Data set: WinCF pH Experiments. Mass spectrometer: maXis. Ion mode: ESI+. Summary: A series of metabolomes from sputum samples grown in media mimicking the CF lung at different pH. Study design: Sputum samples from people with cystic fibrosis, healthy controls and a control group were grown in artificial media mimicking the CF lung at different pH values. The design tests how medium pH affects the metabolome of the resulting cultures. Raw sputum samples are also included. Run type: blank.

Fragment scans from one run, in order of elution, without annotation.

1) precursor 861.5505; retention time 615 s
(184.0744 12%) (415.1774 58%)
(416.1806 44%) (471.2366 100%)
(472.2442 20%) (527.3018 60%)
(528.2998 27%) (563.2257 20%)
(581.2372 30%) (582.2298 13%)
(582.2615 17%) (583.3630 18%)
(619.2890 12%) (621.3171 12%)
(637.3038 30%) (638.3020 21%)
(639.3000 14%) (675.3496 42%)
(676.3715 13%) (731.4098 26%)
(788.4761 13%) (861.5519 20%)

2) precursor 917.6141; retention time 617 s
(415.1757 54%) (416.1803 30%)
(471.2400 90%) (472.2431 23%)
(473.2520 23%) (527.3015 100%)
(528.3024 72%) (529.3080 21%)
(563.2288 25%) (581.2368 42%)
(583.3544 18%) (619.2878 47%)
(637.3000 56%) (638.3042 25%)
(675.3524 24%) (676.3503 26%)
(693.3708 71%) (694.3668 18%)
(731.4153 18%) (732.4113 16%)
(749.4229 31%) (787.4822 24%)

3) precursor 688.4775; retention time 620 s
(96.0561 12%) (155.1815 11%)
(205.0854 40%) (233.0826 22%)
(251.0929 100%) (252.0947 38%)
(263.1287 12%) (269.1022 82%)
(270.1066 20%) (307.1527 16%)
(308.1467 17%) (325.1649 40%)
(329.3225 11%) (407.1599 13%)
(516.3237 14%) (519.2900 11%)
(580.3206 12%) (628.4526 12%)
(631.4139 32%) (632.4218 18%)
(686.4565 16%) (688.4742 72%)

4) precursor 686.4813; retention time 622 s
(187.0756 11%) (223.0965 14%)
(233.0806 28%) (234.1495 11%)
(244.1349 11%) (251.0931 100%)
(252.0969 17%) (269.1015 66%)
(270.1093 12%) (308.1491 35%)
(325.1645 19%) (326.1666 9%)
(333.2411 11%) (381.2196 12%)
(516.3326 11%) (548.5266 10%)
(574.3349 11%) (577.4271 9%)
(601.4405 10%) (626.4405 9%)
(628.4579 20%) (683.4525 9%)

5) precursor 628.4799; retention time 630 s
(80.9807 11%) (151.0760 12%)
(163.0954 10%) (176.0778 10%)
(176.1253 12%) (179.0684 11%)
(180.0753 13%) (193.0518 10%)
(207.0692 21%) (225.0741 100%)
(241.0696 20%) (243.0880 15%)
(251.1417 12%) (281.1382 28%)
(286.3094 19%) (299.1565 25%)
(319.2220 10%) (338.2017 11%)
(437.1967 10%) (449.3291 11%)
(456.1727 12%) (539.5929 12%)

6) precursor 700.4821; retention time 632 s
(118.0852 14%) (184.0756 34%)
(189.0566 18%) (191.0689 10%)
(193.1593 11%) (207.0688 23%)
(209.0766 19%) (225.0816 26%)
(253.0702 34%) (254.0761 14%)
(256.1346 13%) (274.1363 12%)
(299.1472 16%) (302.1513 10%)
(320.1530 13%) (339.2879 15%)
(340.2940 16%) (405.2174 11%)
(588.3587 14%) (640.4524 24%)
(651.6252 16%) (700.4782 100%)

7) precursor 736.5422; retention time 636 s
(86.0928 15%) (184.0745 100%)
(184.1150 14%) (185.0765 11%)
(224.2355 12%) (243.0861 11%)
(253.0701 11%) (313.2902 12%)
(320.1441 13%) (435.3573 12%)
(458.9663 14%) (495.2768 13%)
(496.2723 12%) (551.3142 17%)
(562.3381 14%) (608.3896 19%)
(663.4555 13%) (664.4587 20%)
(673.3803 11%) (673.4680 12%)
(733.4890 41%) (734.4907 31%)

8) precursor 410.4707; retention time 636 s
(84.0795 9%) (109.1022 14%)
(149.0407 9%) (150.1299 8%)
(154.0941 10%) (159.1140 10%)
(165.1684 11%) (179.1854 11%)
(185.1846 8%) (193.2009 8%)
(210.2190 8%) (211.2253 8%)
(224.2444 10%) (228.2332 28%)
(229.2288 10%) (229.2491 12%)
(242.2902 8%) (263.2776 10%)
(264.2849 8%) (320.2741 8%)
(350.3513 10%) (410.4738 100%)

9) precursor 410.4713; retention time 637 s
(93.0641 14%) (102.1005 17%)
(109.0993 14%) (124.0897 13%)
(124.1318 13%) (125.0037 18%)
(132.1049 21%) (133.1053 15%)
(153.0988 35%) (175.1505 13%)
(184.0770 17%) (189.0731 13%)
(212.1296 14%) (213.0900 14%)
(214.2544 24%) (227.8727 17%)
(228.2381 15%) (264.2686 32%)
(325.2058 15%) (365.1454 13%)
(394.9004 13%) (410.4712 100%)

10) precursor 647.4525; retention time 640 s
(96.0875 11%) (105.0705 14%)
(111.0899 10%) (123.0776 11%)
(255.0854 11%) (264.2661 22%)
(279.1500 12%) (297.0951 14%)
(347.1808 14%) (350.3550 11%)
(368.3965 10%) (427.2660 10%)
(502.4913 14%) (531.4462 14%)
(535.3232 29%) (535.4129 12%)
(536.3356 11%) (537.3281 11%)
(610.5187 12%) (644.5967 10%)
(645.5090 11%) (647.4551 100%)

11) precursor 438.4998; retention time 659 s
(86.0987 15%) (95.0865 18%)
(97.1034 15%) (107.0850 13%)
(109.0668 13%) (110.0635 14%)
(201.1669 12%) (202.7913 18%)
(242.2838 13%) (244.2619 13%)
(263.1065 14%) (277.2532 13%)
(284.1705 13%) (313.1773 14%)
(345.2388 17%) (352.2026 15%)
(403.3509 14%) (422.4348 13%)
(436.3800 13%) (436.4199 13%)
(436.4878 15%) (438.5016 100%)

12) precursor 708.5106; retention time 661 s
(86.0945 14%) (133.0890 16%)
(184.0730 100%) (185.1032 16%)
(245.2227 15%) (280.1601 18%)
(387.4065 14%) (464.4498 14%)
(495.1826 15%) (495.2657 32%)
(496.2688 15%) (551.3299 23%)
(553.3491 24%) (607.3905 59%)
(608.3951 17%) (609.3936 22%)
(663.3632 15%) (663.4517 36%)
(664.4581 39%) (706.5158 21%)
(706.5665 22%) (706.8498 14%)

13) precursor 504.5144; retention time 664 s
(85.1014 30%) (86.0964 29%)
(93.0698 29%) (109.0647 29%)
(119.0857 28%) (124.0878 77%)
(137.0534 30%) (163.1105 30%)
(192.1081 30%) (193.0516 32%)
(217.1071 28%) (241.2762 30%)
(252.1284 29%) (268.3051 39%)
(269.3118 38%) (284.2905 29%)
(345.1428 29%) (346.2146 32%)
(377.2816 36%) (429.2318 29%)
(501.3819 31%) (504.5124 100%)

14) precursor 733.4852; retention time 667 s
(104.1089 12%) (124.0897 14%)
(124.9993 12%) (184.0742 96%)
(185.0705 12%) (233.0784 13%)
(280.0848 13%) (297.0950 13%)
(335.9433 13%) (337.3109 13%)
(353.1579 13%) (355.1782 14%)
(389.2640 12%) (392.2958 13%)
(444.6725 14%) (447.3551 23%)
(467.2137 14%) (520.3281 14%)
(589.5591 13%) (594.6165 13%)
(673.4608 13%) (733.4828 100%)

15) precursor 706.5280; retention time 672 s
(147.0789 14%) (171.1119 21%)
(184.0744 100%) (213.0520 16%)
(219.2152 17%) (279.0866 16%)
(291.2341 17%) (292.2323 15%)
(333.2485 19%) (339.2950 19%)
(436.2698 18%) (438.2984 20%)
(497.2819 18%) (540.3221 19%)
(551.3351 29%) (552.3407 20%)
(663.4385 22%) (664.4719 15%)
(665.4592 16%) (704.5163 17%)
(704.8079 15%) (706.5308 26%)

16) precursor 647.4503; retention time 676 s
(165.0558 15%) (189.1412 14%)
(190.1157 13%) (240.1350 22%)
(245.1142 16%) (246.1200 14%)
(247.1221 17%) (267.0515 14%)
(282.2845 16%) (286.1475 22%)
(304.1584 20%) (322.1620 29%)
(350.1613 14%) (378.2126 14%)
(386.2455 15%) (406.2286 14%)
(407.2204 19%) (430.1505 14%)
(490.3524 14%) (536.3257 15%)
(645.4886 18%) (647.4462 100%)

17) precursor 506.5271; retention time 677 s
(85.1012 23%) (123.1303 24%)
(151.0639 19%) (184.0904 20%)
(240.2681 23%) (242.2528 18%)
(254.2877 100%) (256.2619 55%)
(256.2971 29%) (258.2781 31%)
(268.3011 52%) (270.3161 31%)
(282.3185 88%) (286.3140 34%)
(312.3335 18%) (353.0572 19%)
(449.1262 18%) (492.5481 75%)
(498.8300 23%) (503.3984 27%)
(503.4401 21%) (504.5204 63%)

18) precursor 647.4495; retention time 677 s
(111.0522 7%) (124.0808 12%)
(124.1118 9%) (190.1223 7%)
(211.0585 16%) (264.2675 9%)
(282.2726 8%) (286.1450 9%)
(304.1545 17%) (312.0810 7%)
(321.9732 7%) (328.2923 7%)
(350.1633 9%) (421.2307 7%)
(423.1978 15%) (434.2907 9%)
(490.3497 8%) (535.3249 14%)
(536.3270 11%) (537.3279 10%)
(587.4351 10%) (647.4480 100%)

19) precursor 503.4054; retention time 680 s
(82.9875 37%) (96.0875 34%)
(124.0889 34%) (135.1195 46%)
(137.1315 35%) (141.1681 49%)
(149.1401 47%) (165.1300 40%)
(213.1130 41%) (240.2698 63%)
(267.1590 42%) (268.3026 40%)
(293.2561 42%) (294.3158 35%)
(311.2912 35%) (360.1974 37%)
(389.3264 35%) (459.3408 36%)
(464.5034 35%) (500.5288 49%)
(501.4563 42%) (501.5150 100%)

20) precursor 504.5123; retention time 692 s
(95.0786 18%) (106.0689 20%)
(137.1346 21%) (139.1086 17%)
(207.1250 21%) (221.0374 17%)
(240.2689 30%) (252.7374 22%)
(254.2919 18%) (256.3007 20%)
(257.0981 18%) (262.2038 20%)
(268.2982 81%) (300.1099 17%)
(343.3127 18%) (377.4004 20%)
(383.4717 17%) (443.3766 17%)
(477.2552 17%) (501.4341 19%)
(501.5008 30%) (504.5186 100%)

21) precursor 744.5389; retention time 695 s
(107.0850 10%) (184.0745 24%)
(188.0875 10%) (189.0962 15%)
(214.8839 10%) (233.0859 21%)
(251.0924 63%) (252.0978 9%)
(269.1026 100%) (270.1073 41%)
(290.1441 10%) (308.1461 17%)
(331.1544 9%) (381.2166 11%)
(436.2076 9%) (447.3042 12%)
(579.4834 10%) (605.5568 12%)
(687.4908 15%) (688.4832 13%)
(742.5293 13%) (744.5381 56%)

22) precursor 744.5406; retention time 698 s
(83.0856 19%) (113.1339 16%)
(184.0747 31%) (189.0865 21%)
(195.8185 15%) (205.0872 25%)
(207.1061 17%) (251.0925 72%)
(252.0957 16%) (269.1042 100%)
(272.1278 15%) (381.2270 19%)
(423.2333 15%) (532.0250 21%)
(575.3615 14%) (589.2737 15%)
(605.5500 32%) (636.3930 15%)
(687.4807 40%) (688.4887 19%)
(742.5145 24%) (744.5437 95%)

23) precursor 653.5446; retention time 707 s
(161.0603 7%) (179.0711 17%)
(189.0570 11%) (190.1216 10%)
(192.1357 6%) (206.9513 5%)
(207.0655 23%) (220.0950 7%)
(225.0780 100%) (226.0791 11%)
(243.0892 22%) (262.1091 12%)
(264.1237 41%) (264.2670 18%)
(265.1275 8%) (265.2694 8%)
(282.1320 7%) (300.2798 6%)
(337.2036 5%) (355.2142 5%)
(544.3569 6%) (590.5182 5%)

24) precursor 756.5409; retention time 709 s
(108.0933 14%) (116.0895 15%)
(118.0885 15%) (129.1198 19%)
(173.1541 13%) (184.0801 20%)
(225.0773 21%) (226.0848 16%)
(239.0938 13%) (246.1484 13%)
(281.0574 18%) (320.1503 12%)
(344.9732 18%) (355.2220 17%)
(359.0251 15%) (429.0869 17%)
(431.0874 15%) (503.1062 13%)
(584.3989 13%) (586.1157 12%)
(752.5467 15%) (756.5352 100%)

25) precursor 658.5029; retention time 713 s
(89.0654 7%) (125.0280 9%)
(136.0893 9%) (161.0630 8%)
(207.0656 14%) (208.0632 8%)
(224.8369 7%) (225.0768 100%)
(226.0816 19%) (227.0853 10%)
(239.7747 7%) (243.0831 16%)
(244.1108 8%) (340.2412 8%)
(355.2100 7%) (489.3206 12%)
(546.3787 13%) (549.3461 13%)
(601.4414 20%) (602.5234 8%)
(656.4867 14%) (658.5040 79%)

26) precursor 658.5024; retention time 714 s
(133.0822 7%) (154.1113 6%)
(179.0720 11%) (185.0520 6%)
(189.0512 6%) (207.0671 36%)
(214.1183 6%) (225.0773 100%)
(226.0795 18%) (227.0804 7%)
(243.0877 20%) (337.2009 21%)
(355.2109 6%) (399.7660 6%)
(489.3171 11%) (546.3773 11%)
(547.3918 7%) (549.3384 12%)
(550.3461 5%) (601.4442 8%)
(656.4875 9%) (658.5010 62%)

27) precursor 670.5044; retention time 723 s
(177.0925 7%) (181.0533 15%)
(200.0582 7%) (201.0660 8%)
(220.1765 9%) (235.1410 7%)
(239.0900 7%) (276.1278 7%)
(277.1292 8%) (286.3167 7%)
(295.1459 7%) (300.2907 7%)
(311.3061 8%) (316.1049 7%)
(336.1517 7%) (337.2343 8%)
(428.2412 7%) (446.2509 10%)
(558.3821 19%) (618.2260 10%)
(667.4042 9%) (670.5047 100%)

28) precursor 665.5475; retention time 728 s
(97.0994 14%) (118.0877 16%)
(122.0651 13%) (131.1674 16%)
(135.0790 13%) (147.1194 29%)
(157.1316 16%) (168.1037 13%)
(174.1301 21%) (177.1554 16%)
(202.1237 23%) (204.1391 39%)
(220.1433 13%) (239.0858 13%)
(266.0683 20%) (266.1818 14%)
(276.1250 100%) (277.1282 12%)
(294.1374 37%) (323.1975 12%)
(558.3799 14%) (663.7630 14%)

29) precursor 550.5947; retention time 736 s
(83.0835 19%) (101.0786 17%)
(113.0744 23%) (250.2507 19%)
(254.2833 50%) (266.2467 18%)
(268.2957 17%) (270.2741 23%)
(270.3207 19%) (282.3186 39%)
(311.3157 23%) (335.2874 18%)
(422.4757 20%) (493.5559 19%)
(495.5635 18%) (508.5451 100%)
(509.5473 62%) (510.5498 24%)
(534.5571 28%) (534.6951 20%)
(535.5608 17%) (548.5953 26%)

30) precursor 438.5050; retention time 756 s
(85.1015 14%) (101.0704 12%)
(116.1066 14%) (121.0679 14%)
(123.0797 11%) (132.0980 15%)
(142.1618 15%) (154.0940 12%)
(157.0843 14%) (181.1250 14%)
(182.0948 11%) (191.1890 12%)
(205.1961 11%) (242.2756 12%)
(253.2692 16%) (256.2993 15%)
(284.2987 13%) (312.2318 12%)
(319.2928 13%) (346.2664 13%)
(379.3696 12%) (438.5041 100%)

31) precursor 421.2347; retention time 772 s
(109.1019 33%) (116.1085 33%)
(124.0877 31%) (148.1001 34%)
(148.9820 27%) (153.0566 31%)
(153.1673 30%) (171.1402 29%)
(172.1707 58%) (180.1628 38%)
(200.2024 100%) (228.2326 35%)
(230.0527 35%) (256.2643 49%)
(268.1339 27%) (271.2220 34%)
(296.1389 31%) (335.1848 33%)
(365.2430 29%) (375.2488 34%)
(419.3090 44%) (419.3496 39%)

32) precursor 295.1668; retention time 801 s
(109.0978 10%) (121.0590 12%)
(124.0939 13%) (125.0657 12%)
(133.1050 13%) (147.0764 11%)
(148.0882 22%) (156.0555 11%)
(173.0918 13%) (185.8829 11%)
(190.9278 10%) (202.9298 11%)
(213.1142 100%) (214.1188 10%)
(220.7659 13%) (226.1322 10%)
(234.1170 10%) (238.1677 12%)
(252.8810 13%) (264.1197 10%)
(267.0742 10%) (295.1638 12%)
